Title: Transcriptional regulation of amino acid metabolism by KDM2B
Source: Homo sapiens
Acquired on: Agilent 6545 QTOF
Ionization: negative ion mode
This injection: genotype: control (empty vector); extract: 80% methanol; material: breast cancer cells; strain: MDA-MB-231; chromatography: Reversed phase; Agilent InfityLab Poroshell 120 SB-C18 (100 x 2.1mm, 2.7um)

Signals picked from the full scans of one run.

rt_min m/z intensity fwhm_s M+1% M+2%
1.20 591.5690 2.6e5 3 - -
1.20 662.5450 2.6e5 5 - -
1.20 647.5315 2.5e5 3 - -
1.20 557.6359 2.5e5 5 - -
1.20 546.6240 2.5e5 3 - -
1.20 814.3918 2.5e5 3 - -
1.20 719.4986 2.3e5 3 - -
1.20 531.6146 2.3e5 3 - -
1.20 692.4840 2.2e5 3 - -
1.20 521.6336 2.1e5 3 - -
1.20 609.5706 2.1e5 3 - -
1.20 800.4155 2.1e5 3 - -
1.20 473.6533 2.0e5 3 - -
1.20 550.6149 1.8e5 3 - -
1.20 601.5845 1.8e5 3 - -
1.20 571.6062 1.7e5 4 - -
1.20 471.6952 1.5e5 3 - -
1.20 378.8934 1.4e5 3 - -
1.20 726.4845 1.4e5 3 - -
1.20 856.4207 1.3e5 4 - -
1.20 734.4710 1.3e5 3 - -
1.21 368.7504 3.4e5 4 - -
1.21 436.8521 3.3e5 4 - -
1.21 451.8665 3.0e5 3 - -
1.21 457.8216 2.7e5 5 - -
1.21 405.7171 2.6e5 5 - -
1.21 430.7269 2.1e5 4 - -
1.21 575.7354 2.0e5 3 - -
1.21 357.8385 1.9e5 5 - -
1.21 496.8087 1.9e5 3 - -
1.21 367.7524 1.7e5 4 - -
1.21 173.1034 1.1e5 3 - -
1.22 393.9080 3.8e5 3 - -
1.22 321.9189 3.7e5 3 - -
1.22 183.0349 3.5e5 3 - -
1.22 116.9271 3.4e5 4 - -
1.22 183.9621 3.2e5 5 - -
1.22 414.7836 3.2e5 5 - -
1.22 333.9529 3.1e5 4 - -
1.22 335.9500 3.0e5 3 - -
1.22 521.8187 3.0e5 3 - -
1.22 391.9119 2.9e5 3 - -
1.22 579.7765 2.7e5 4 - -
1.22 137.8906 2.4e5 2 - -
1.22 239.9244 2.3e5 5 - -
1.22 441.8776 2.3e5 4 - -
1.22 513.8672 2.2e5 3 - -
1.22 297.8830 2.2e5 4 - -
1.22 176.0084 2.2e5 4 - -
1.22 205.8391 1.3e5 3 - -
1.23 201.8014 3.7e5 8 - -
1.23 161.0445 3.5e5 33 - -
1.23 230.8578 3.2e5 5 - -
1.23 275.9941 3.1e5 3 - -
1.23 397.9505 3.0e5 3 - -
1.23 515.9119 2.8e5 2 - -
1.23 641.7778 2.5e5 2 - -
1.23 189.9876 2.3e5 3 - -
1.23 382.9347 2.2e5 3 - -
1.23 277.9914 2.2e5 4 - -
1.23 350.0310 2.2e5 3 - -
1.23 259.8082 2.2e5 3 - -
1.23 583.8190 2.1e5 4 - -
1.23 155.8644 2.0e5 3 - -
1.23 257.8108 1.8e5 3 - -
1.23 359.8843 1.8e5 3 - -
1.23 352.0275 1.6e5 3 - -
1.23 399.9947 1.6e5 4 - -
1.23 373.9708 1.5e5 3 - -
1.23 469.9889 1.5e5 3 - -
1.23 575.8682 1.5e5 3 - -
1.23 412.0310 1.5e5 4 - -
1.23 126.0018 1.5e5 3 - -
1.23 193.8147 1.2e5 9 - -
1.23 339.9911 1.2e5 5 - -
1.23 356.8247 1.2e5 3 - -
1.23 559.8402 1.1e5 3 - -
1.23 690.6786 1.0e5 4 - -
1.23 306.9684 1.0e5 3 - -
1.25 323.0786 3.8e5 4 - -
1.25 527.9044 3.6e5 3 - -
1.25 138.9134 3.6e5 6 - -
1.25 445.9193 3.5e5 4 - -
1.25 256.8766 3.2e5 5 - -
1.25 286.0598 3.1e5 4 - -
1.25 294.0692 3.0e5 5 - -
1.25 563.8817 2.8e5 4 - -
1.25 316.0125 2.8e5 3 - -
1.25 501.8813 2.6e5 4 - -
1.25 574.7600 2.6e5 4 - -
1.25 585.8634 2.5e5 4 - -
1.25 172.8980 2.5e5 5 - -
1.25 342.8741 2.4e5 4 - -
1.25 242.0795 2.3e5 4 - -
1.25 221.9834 2.2e5 3 - -
1.25 281.9784 2.2e5 3 - -
1.25 214.0480 2.1e5 4 - -
1.25 478.8291 1.7e5 3 - -
1.25 541.8991 1.6e5 3 - -
1.25 705.8228 1.5e5 3 - -
1.25 467.9011 1.5e5 3 - -
1.25 251.9891 1.4e5 3 - -
1.25 512.9091 1.4e5 4 - -
1.25 577.9117 1.3e5 3 - -
1.25 565.8791 1.1e5 3 - -
1.25 154.0264 1.0e5 4 - -
1.26 625.8823 3.2e5 3 - -
1.26 247.0566 3.1e5 5 - -
1.26 674.7812 3.1e5 3 - -
1.26 454.9506 2.8e5 4 - -
1.26 378.0126 2.7e5 4 - -
1.26 516.8023 2.6e5 4 - -
1.26 372.8637 2.6e5 4 - -
1.26 171.0052 2.5e5 5 - -
1.26 603.9003 1.7e5 3 - -
1.26 692.7222 1.6e5 4 - -
1.26 497.9722 1.5e5 3 - -
1.26 516.9505 1.4e5 3 - -
1.26 492.8237 1.4e5 4 - -
1.26 647.8642 1.4e5 3 - -
1.26 536.7867 1.3e5 4 - -
1.26 598.7884 1.2e5 3 - -
1.26 554.9998 9.7e4 3 - -
1.26 745.8419 9.5e4 3 - -
1.26 374.8607 9.1e4 5 - -
1.27 572.7625 3.6e5 4 - -
1.27 696.7642 2.7e5 3 - -
1.27 652.8010 2.6e5 3 - -
1.27 410.8198 2.2e5 3 - -
1.27 632.7201 1.8e5 5 - -
1.27 405.0914 1.7e5 4 - -
1.27 304.9444 1.4e5 6 - -
1.27 430.8227 1.3e5 3 - -
1.27 212.0227 1.1e5 8 - -
1.27 316.9095 1.1e5 3 - -
1.27 192.9878 1.0e5 6 - -
1.27 475.9895 9.8e4 3 - -
1.27 621.8405 9.7e4 3 - -
1.27 636.7612 9.7e4 3 - -
1.27 368.0540 7.7e4 6 - -
1.27 119.9747 6.8e4 3 - -
1.27 482.4722 6.2e4 6 - -
1.28 406.0753 2.6e5 5 - -
1.28 634.7643 2.4e5 4 - -
1.28 377.0855 2.4e5 8 - -
1.28 350.8167 2.3e5 3 - -
1.28 366.0574 2.3e5 6 - -
1.28 261.0728 2.3e5 9 - -
1.28 343.0909 2.2e5 5 - -
1.28 225.0612 2.1e5 12 - -
1.28 630.7227 1.8e5 4 - -
1.28 344.0754 1.7e5 7 - -
1.28 867.9747 1.6e5 6 - -
1.28 824.0101 1.3e5 3 - -
1.28 594.7468 1.2e5 4 - -
1.28 845.9925 1.2e5 6 - -
1.28 511.4514 1.2e5 3 - -
1.28 158.9242 1.1e5 4 - -
1.28 286.9338 1.1e5 6 - -
1.28 379.0829 9.5e4 3 - -
1.28 540.4304 8.6e4 8 - -
1.28 526.0345 8.3e4 3 - -
1.28 685.0077 7.7e4 7 - -
1.28 237.0184 7.4e4 3 - -
1.28 366.8745 6.5e4 8 - -
1.28 462.6933 6.4e4 7 - -
1.28 925.9348 6.2e4 6 - -
1.28 420.0086 6.1e4 5 - -
1.28 406.8930 6.0e4 6 - -
1.29 233.0778 3.7e5 6 - -
1.29 88.0389 3.4e5 5 - -
1.29 166.0378 2.8e5 5 - -
1.29 428.0581 2.0e5 6 - -
1.29 318.0593 1.4e5 7 - -
1.29 122.9744 1.1e5 4 - -
1.29 500.9730 1.1e5 4 - -
1.29 253.0501 8.2e4 7 - -
1.29 424.0166 7.9e4 6 - -
1.29 288.9499 7.6e4 3 - -
1.29 125.9951 4.3e4 7 - -
1.30 130.0609 3.5e5 4 - -
1.30 343.9560 1.0e5 3 - -
1.30 480.4511 7.9e4 6 - -
1.30 188.0199 7.1e4 3 - -
1.30 400.6925 5.1e4 6 - -
1.31 190.0712 2.4e5 8 - -
1.31 188.8965 8.6e4 8 - -
1.31 532.6978 6.1e4 3 - -
1.33 153.8675 2.9e5 4 - -
1.33 352.7836 1.8e5 6 - -
1.33 242.9848 1.7e5 3 - -
1.33 412.7396 1.2e5 5 - -
1.33 470.6981 1.2e5 4 - -
1.33 224.9332 1.1e5 8 - -
1.33 264.9261 9.5e4 4 - -
1.33 283.0785 8.5e4 5 - -
1.33 526.6591 7.0e4 4 - -
1.33 528.6566 6.9e4 6 - -
1.33 564.6333 6.8e4 6 - -
1.33 562.6364 6.7e4 3 - -
